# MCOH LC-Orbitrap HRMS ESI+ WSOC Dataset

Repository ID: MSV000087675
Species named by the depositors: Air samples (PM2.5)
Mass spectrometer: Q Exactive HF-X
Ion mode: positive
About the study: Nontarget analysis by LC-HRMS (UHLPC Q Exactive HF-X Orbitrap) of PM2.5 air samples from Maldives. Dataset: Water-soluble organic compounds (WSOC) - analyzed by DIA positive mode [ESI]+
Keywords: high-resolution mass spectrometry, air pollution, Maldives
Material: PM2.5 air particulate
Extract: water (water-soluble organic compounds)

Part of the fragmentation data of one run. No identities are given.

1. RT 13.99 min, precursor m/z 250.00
MEDIUM (5-20%):
128.0621, 121.1013, 119.0493, 95.0535, 93.0742
TALL (above 20% of base peak):
115.0543, 109.1013, 107.0868, 95.0899, 91.0595, 83.0931, 81.0773, 79.0591, 69.0700, 67.0544, 65.0388, 59.0607, 55.0546

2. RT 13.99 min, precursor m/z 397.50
MEDIUM (5-20%):
390.2546, 250.1801, 193.1420, 175.1330, 115.0754, 81.0773, 79.0591, 57.0338, 55.0546
TALL (above 20% of base peak):
389.2509, 308.2219, 192.1383, 182.1904, 119.0493, 117.0911, 91.0594, 59.0606, 59.0494

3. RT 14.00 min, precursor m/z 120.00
MEDIUM (5-20%):
118.0863, 105.0712, 100.0791, 98.9876, 95.0535, 92.0629, 81.0773, 79.0591, 67.0544, 59.0732, 59.0494, 58.0654, 53.0390, 53.0026, 50.0155
TALL (above 20% of base peak):
91.0595, 65.0388, 55.0546

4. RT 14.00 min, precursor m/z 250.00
MEDIUM (5-20%):
123.1169, 121.1013, 119.0493, 115.0543, 109.1013, 107.0868, 95.0535, 93.0742, 83.0931, 81.0773, 79.0591, 69.0700, 67.0544, 65.0387
TALL (above 20% of base peak):
95.0899, 91.0594, 59.0606, 55.0546

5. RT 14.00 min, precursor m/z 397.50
SHORT (below 5%):
79.0591
MEDIUM (5-20%):
308.2220, 250.1800, 193.1419, 175.1330, 119.0604, 109.0649, 65.0388, 57.0338, 55.0546
TALL (above 20% of base peak):
389.2510, 192.1383, 182.1905, 119.0493, 117.0911, 91.0595, 59.0606, 59.0494

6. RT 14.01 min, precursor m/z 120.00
SHORT (below 5%):
109.0649, 100.0791, 98.9876, 95.0534, 81.0773, 63.0231, 59.0732, 51.0233
MEDIUM (5-20%):
107.0504, 92.0628, 79.0591, 67.0544, 59.0494, 58.0654, 55.0546, 50.0155
TALL (above 20% of base peak):
91.0594, 65.0387

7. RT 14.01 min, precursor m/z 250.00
MEDIUM (5-20%):
163.1482, 123.1169, 121.1013, 115.0543, 109.1013, 107.0868, 93.0742, 83.0931, 81.0773, 79.0591, 71.0856, 69.0700, 67.0544, 65.0388
TALL (above 20% of base peak):
95.0899, 91.0595, 59.0607, 55.0546

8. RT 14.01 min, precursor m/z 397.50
SHORT (below 5%):
175.1330, 65.0388
MEDIUM (5-20%):
389.2510, 308.2220, 193.1418, 119.0604, 117.0911, 109.0649, 55.0546
TALL (above 20% of base peak):
192.1383, 182.1905, 119.0493, 91.0595, 59.0606, 59.0494

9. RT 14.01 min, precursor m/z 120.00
SHORT (below 5%):
107.0504, 98.9876, 81.0773, 63.0231, 62.0153, 59.0732, 53.0026, 51.0233
MEDIUM (5-20%):
109.0649, 92.0628, 79.0590, 67.0544, 59.0494, 58.0654, 55.0546, 50.0155
TALL (above 20% of base peak):
91.0594, 65.0387

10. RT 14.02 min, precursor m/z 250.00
MEDIUM (5-20%):
163.1481, 123.1169, 121.1012, 107.0868, 93.0742, 83.0931, 81.0773, 79.0591, 71.0856, 69.0700, 67.0544, 65.0387, 57.0702
TALL (above 20% of base peak):
109.1012, 95.0899, 91.0594, 59.0606, 55.0546

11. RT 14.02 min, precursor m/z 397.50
SHORT (below 5%):
102.0938, 72.0444
MEDIUM (5-20%):
389.2509, 308.2220, 193.1418, 119.0604, 117.0911, 109.0649, 65.0388, 55.0546
TALL (above 20% of base peak):
192.1383, 182.1904, 119.0492, 91.0594, 59.0606, 59.0494

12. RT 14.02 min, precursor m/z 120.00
SHORT (below 5%):
63.0231, 62.0153
MEDIUM (5-20%):
109.0648, 107.0504, 92.0628, 79.0590, 67.0544, 59.0494, 58.0654, 55.0546, 50.0155
TALL (above 20% of base peak):
91.0594, 65.0387
